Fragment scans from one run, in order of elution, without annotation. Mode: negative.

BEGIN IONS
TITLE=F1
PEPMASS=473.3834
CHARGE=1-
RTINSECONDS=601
219.0882 42
387.2742 35
473.3835 100
END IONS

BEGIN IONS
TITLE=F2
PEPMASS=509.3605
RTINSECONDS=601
433.2633 100
END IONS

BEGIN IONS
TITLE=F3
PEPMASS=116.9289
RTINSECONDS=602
100.9255 100
116.9284 49
END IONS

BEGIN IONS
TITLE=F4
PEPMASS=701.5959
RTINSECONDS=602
312.2927 34
313.2971 5
497.2845 4
540.2642 4
641.5728 100
642.5780 47
643.5782 13
END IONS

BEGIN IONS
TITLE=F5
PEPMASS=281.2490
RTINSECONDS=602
281.2490 100
END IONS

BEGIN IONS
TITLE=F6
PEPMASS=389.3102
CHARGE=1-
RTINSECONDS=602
329.2888 100
330.2898 70
END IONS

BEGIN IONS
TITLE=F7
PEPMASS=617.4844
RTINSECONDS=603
126.9054 14
284.2668 16
363.1823 100
364.1857 19
365.1831 11
531.3766 76
532.3731 20
533.3769 13
601.4507 81
602.4552 44
617.4824 25
END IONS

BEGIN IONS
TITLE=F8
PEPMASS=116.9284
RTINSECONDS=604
100.9257 63
116.9275 100
END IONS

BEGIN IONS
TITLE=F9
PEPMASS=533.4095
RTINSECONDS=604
126.9063 5
219.0927 2
473.3856 100
474.3861 34
475.3881 4
END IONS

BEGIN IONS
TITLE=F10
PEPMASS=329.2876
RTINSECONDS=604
274.0471 3
283.2628 10
311.2782 12
313.2541 13
329.2883 100
END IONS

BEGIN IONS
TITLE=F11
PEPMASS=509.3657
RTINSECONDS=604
126.9064 43
363.1821 100
433.2608 82
END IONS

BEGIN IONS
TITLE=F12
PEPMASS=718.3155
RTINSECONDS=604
126.9051 13
312.2924 100
313.2946 36
656.5912 8
END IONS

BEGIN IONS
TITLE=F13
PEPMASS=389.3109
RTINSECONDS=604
329.2889 100
330.2985 39
END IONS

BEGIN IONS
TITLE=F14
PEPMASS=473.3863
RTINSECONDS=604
219.0867 21
352.7258 10
387.2752 16
457.3577 12
473.3852 100
END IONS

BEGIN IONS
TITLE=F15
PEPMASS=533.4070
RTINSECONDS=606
126.9047 8
457.3520 2
473.3471 2
473.3853 100
474.3857 47
475.3883 9
END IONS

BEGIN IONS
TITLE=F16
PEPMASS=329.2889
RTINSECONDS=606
283.2635 8
311.2786 14
312.2796 5
313.2553 8
329.2881 100
END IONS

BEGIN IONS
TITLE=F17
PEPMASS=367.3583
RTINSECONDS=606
306.2085 18
367.3572 100
END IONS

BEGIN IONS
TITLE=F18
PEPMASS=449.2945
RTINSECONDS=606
363.1844 100
364.1875 45
365.1845 16
433.2637 47
434.2641 22
END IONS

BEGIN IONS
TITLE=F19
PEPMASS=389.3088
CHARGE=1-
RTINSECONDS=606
132.1095 34
271.1718 23
329.2889 100
END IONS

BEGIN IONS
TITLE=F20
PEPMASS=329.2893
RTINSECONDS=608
283.2638 7
284.2678 2
295.2507 3
311.2775 8
312.2813 3
313.2575 10
314.2578 5
329.2880 100
END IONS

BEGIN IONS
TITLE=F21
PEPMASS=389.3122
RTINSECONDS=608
329.2849 100
END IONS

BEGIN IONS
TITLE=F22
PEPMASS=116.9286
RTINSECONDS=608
100.9260 100
END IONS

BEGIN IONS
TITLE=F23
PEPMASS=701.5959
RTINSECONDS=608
126.9055 8
255.9118 5
312.2905 24
313.2957 9
367.3489 7
456.2665 5
496.2776 6
641.5297 7
641.5734 100
642.5746 69
643.5734 25
END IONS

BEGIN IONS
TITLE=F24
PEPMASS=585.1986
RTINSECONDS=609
253.2089 28
255.2338 100
256.2365 29
456.4502 33
509.2608 28
533.3376 30
533.3528 32
END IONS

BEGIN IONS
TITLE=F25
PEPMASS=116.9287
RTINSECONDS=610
100.9273 36
116.9285 100
END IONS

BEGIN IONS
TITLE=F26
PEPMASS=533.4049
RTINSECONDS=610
219.0856 3
457.3542 2
473.3841 100
474.3872 54
475.3886 7
END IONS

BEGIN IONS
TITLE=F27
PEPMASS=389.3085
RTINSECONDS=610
329.2872 100
330.1534 23
330.2924 22
END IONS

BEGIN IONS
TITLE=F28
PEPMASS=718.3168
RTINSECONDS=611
130.9454 7
284.2991 9
312.2566 6
312.2908 100
313.2924 19
322.9987 7
328.2865 8
671.6126 10
END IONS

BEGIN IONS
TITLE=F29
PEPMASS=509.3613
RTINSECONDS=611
138.0553 100
363.1848 25
509.3648 23
END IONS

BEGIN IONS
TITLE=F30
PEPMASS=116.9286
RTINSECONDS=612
100.9267 20
116.9288 100
END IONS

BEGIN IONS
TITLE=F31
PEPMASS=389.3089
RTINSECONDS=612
329.2755 44
329.2894 100
330.2884 53
END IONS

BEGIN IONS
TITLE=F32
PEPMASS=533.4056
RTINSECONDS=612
126.9048 4
219.0894 2
473.3856 100
474.3880 41
475.3885 8
END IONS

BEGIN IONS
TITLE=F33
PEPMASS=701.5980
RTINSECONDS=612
126.9061 7
312.2903 28
313.2989 7
497.2784 3
516.2853 7
641.5713 100
642.5760 50
643.5769 12
END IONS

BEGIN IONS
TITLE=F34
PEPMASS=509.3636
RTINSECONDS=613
126.9041 100
138.0576 91
164.0325 36
255.2362 26
END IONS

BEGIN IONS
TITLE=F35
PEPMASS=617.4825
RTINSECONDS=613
126.9017 17
284.2662 9
363.1847 100
364.1861 23
531.3723 58
532.3761 25
533.3552 8
533.3773 10
601.4499 53
602.4536 42
603.4506 18
617.4833 28
END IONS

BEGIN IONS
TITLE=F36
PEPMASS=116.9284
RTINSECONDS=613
100.9262 87
116.9287 100
END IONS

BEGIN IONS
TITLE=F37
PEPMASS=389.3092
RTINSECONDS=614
329.2886 100
END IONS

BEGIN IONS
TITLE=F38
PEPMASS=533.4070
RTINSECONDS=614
126.9042 7
219.0875 3
457.3513 3
473.3851 100
474.3871 34
475.3883 6
END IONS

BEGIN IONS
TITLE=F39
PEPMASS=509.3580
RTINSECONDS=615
126.9057 76
138.0556 100
363.1849 76
433.2604 55
END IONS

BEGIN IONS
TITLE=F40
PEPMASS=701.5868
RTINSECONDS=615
126.9047 2
305.0068 2
312.2888 12
313.2942 4
641.5712 100
642.5759 34
643.5752 13
END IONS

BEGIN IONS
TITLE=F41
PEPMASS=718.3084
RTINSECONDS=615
185.0792 7
284.2947 13
312.2908 100
312.9906 9
313.2934 14
328.2852 12
657.5697 7
END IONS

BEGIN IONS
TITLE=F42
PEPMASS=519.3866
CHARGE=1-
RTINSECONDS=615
118.9594 5
219.0878 6
329.2864 8
473.3856 100
474.3866 42
475.3871 12
END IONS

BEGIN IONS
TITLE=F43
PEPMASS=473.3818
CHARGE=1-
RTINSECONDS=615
219.0874 12
457.3472 11
473.3831 100
END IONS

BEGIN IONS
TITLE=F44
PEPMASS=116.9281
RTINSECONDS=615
100.9262 26
116.9286 100
END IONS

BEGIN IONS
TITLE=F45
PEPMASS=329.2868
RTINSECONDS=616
279.0894 2
311.2780 11
313.2571 8
313.2776 3
329.2879 100
END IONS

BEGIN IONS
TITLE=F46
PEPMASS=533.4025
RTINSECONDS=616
126.9046 6
473.3837 100
474.3872 34
475.3863 6
END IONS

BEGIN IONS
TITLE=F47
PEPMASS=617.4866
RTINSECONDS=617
126.9043 26
363.1855 100
364.1859 34
531.3723 90
532.3765 30
533.3652 15
601.4487 64
602.4557 58
603.4531 21
617.4834 51
END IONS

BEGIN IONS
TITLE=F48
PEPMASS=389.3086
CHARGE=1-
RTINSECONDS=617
137.0566 22
171.1386 27
317.2346 19
329.2863 68
330.2594 18
389.3051 100
END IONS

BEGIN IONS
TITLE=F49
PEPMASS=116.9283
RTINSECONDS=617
100.9261 46
116.9284 100
END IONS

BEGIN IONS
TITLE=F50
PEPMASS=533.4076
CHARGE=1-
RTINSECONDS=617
126.9056 5
473.3845 100
474.3892 38
475.3867 9
END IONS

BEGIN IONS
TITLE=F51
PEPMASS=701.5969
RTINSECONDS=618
284.9941 6
312.2899 24
313.2954 10
496.2854 6
516.2871 4
641.5727 100
642.5770 58
643.5814 17
END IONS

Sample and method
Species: Asparagopsis taxiformis
Mass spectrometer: Bruker timsTOF
Study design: Seasonal survey of the red alga Asparagopsis taxiformis at Mediterranean sites, linking metabolite profiles to season and seawater temperature. Extracts of gametophytes were separated into crude and vacuum liquid chromatography fractions and profiled by LC-MS/MS.
Sample: material: gametophyte thalli; sampling year: 2023; time: Spring; chromatography: Reversed phase; Phenomenex Kinetex C18 (50 x 2.1mm,1.7um)
Project: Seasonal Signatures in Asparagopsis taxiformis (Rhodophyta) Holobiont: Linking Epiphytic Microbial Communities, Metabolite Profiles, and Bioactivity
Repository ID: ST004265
